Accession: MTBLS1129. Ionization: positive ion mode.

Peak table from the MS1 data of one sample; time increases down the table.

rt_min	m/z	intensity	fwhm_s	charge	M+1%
0.33	510.786	1.8e4	1	-	-
0.33	216.014	1.8e4	2	-	-
0.33	918.712	1.7e4	1	-	-
0.33	646.763	1.6e4	1	-	-
0.33	548.824	1.4e4	1	-	-
0.33	396.874	1.3e4	1	-	-
0.33	970.730	1.3e4	1	-	-
0.33	986.703	1.2e4	1	-	-
0.33	650.854	1.2e4	1	-	-
0.33	362.929	1.1e4	1	-	-
0.33	564.801	1.1e4	1	-	-
0.33	632.789	1.0e4	1	-	-
0.33	310.912	9.5e3	1	-	-
0.33	428.823	9.4e3	1	-	-
0.33	684.801	8.5e3	1	-	-
0.33	292.845	7.0e3	1	-	-
0.33	371.033	6.7e3	1	-	-
0.33	852.728	6.3e3	1	-	-
0.33	90.975	5.0e3	2	-	-
0.33	566.896	4.1e3	1	-	-
0.33	854.825	3.6e3	1	-	-
0.33	188.174	3.6e3	2	-	-
0.34	387.007	8.5e3	1	-	-
0.34	203.930	1.6e4	1	-	-
0.34	196.876	1.2e4	1	-	-
0.34	212.850	6.3e3	1	-	-
0.34	197.100	4.8e3	2	-	-
0.34	179.088	3.5e3	2	-	-
0.35	298.064	1.1e4	1	-	-
0.35	180.902	9.4e3	2	-	-
0.35	376.975	6.7e3	2	-	-
0.35	164.928	5.5e3	2	-	-
0.35	229.976	4.4e3	1	-	-
0.35	187.956	4.2e3	2	-	-
0.35	433.218	2.0e4	2	-	-
0.35	418.229	1.9e4	1	-	-
0.35	414.003	1.7e4	1	-	-
0.35	457.974	1.6e4	1	-	-
0.35	110.070	1.5e4	1	-	-
0.35	169.056	1.5e4	1	-	-
0.35	419.228	1.4e4	1	-	-
0.35	290.145	1.3e4	1	-	-
0.35	760.399	1.2e4	1	-	-
0.35	152.030	1.1e4	2	-	-
0.35	151.046	1.1e4	1	-	-
0.35	514.337	9.8e3	2	-	-
0.35	452.917	9.4e3	1	-	-
0.35	451.991	9.2e3	1	-	-
0.35	334.955	8.8e3	1	-	-
0.35	361.182	8.3e3	2	-	-
0.35	305.916	8.2e3	2	-	-
0.35	369.027	7.8e3	1	-	-
0.35	481.953	7.8e3	1	-	-
0.35	523.047	7.4e3	1	-	-
0.35	353.052	7.3e3	1	-	-
0.35	615.892	5.9e3	1	-	-
0.35	469.050	5.8e3	1	-	-
0.35	599.917	5.4e3	2	-	-
0.35	347.192	4.8e3	1	-	-
0.35	436.943	4.5e3	1	-	-
0.35	189.132	4.4e3	1	-	-
0.35	459.965	3.6e3	1	-	-
0.35	487.217	3.1e3	1	-	-
0.36	420.015	1.8e4	1	-	-
0.36	442.003	1.4e4	2	-	-
0.36	344.030	1.3e4	3	-	-
0.36	298.992	1.2e4	2	-	-
0.36	246.180	1.2e4	2	-	-
0.36	346.040	8.1e3	3	-	-
0.36	159.075	7.6e3	1	-	-
0.36	320.974	7.0e3	3	-	-
0.36	467.969	6.8e3	1	-	-
0.36	304.998	6.2e3	2	-	-
0.36	380.704	5.3e3	2	-	-
0.36	241.029	5.2e3	2	-	-
0.36	195.003	4.7e3	2	-	-
0.36	614.975	4.5e3	3	-	-
0.36	306.060	4.3e3	2	-	-
0.36	291.126	3.7e3	1	-	-
0.36	219.047	1.6e4	2	-	-
0.36	381.080	1.5e4	2	-	-
0.36	511.099	1.2e4	2	-	-
0.36	102.053	1.2e4	2	-	-
0.36	324.049	9.9e3	3	-	-
0.36	192.022	6.8e3	3	-	-
0.36	340.017	5.7e3	2	-	-
0.36	253.007	5.6e3	2	-	-
0.36	366.070	4.9e3	2	-	-
0.36	270.064	4.8e3	2	-	-
0.36	108.008	3.9e3	2	-	-
0.36	103.036	3.0e3	2	-	-
0.37	518.270	1.8e4	2	1	23
0.37	255.062	4.8e3	1	-	-
0.37	80.972	3.9e3	2	-	-
0.37	129.064	1.1e4	2	-	-
0.38	487.033	1.2e4	2	-	-
0.38	471.060	1.0e4	2	-	-
0.38	136.046	9.4e3	1	-	-
0.38	264.118	8.6e3	2	-	-
0.38	332.097	5.5e3	2	-	-
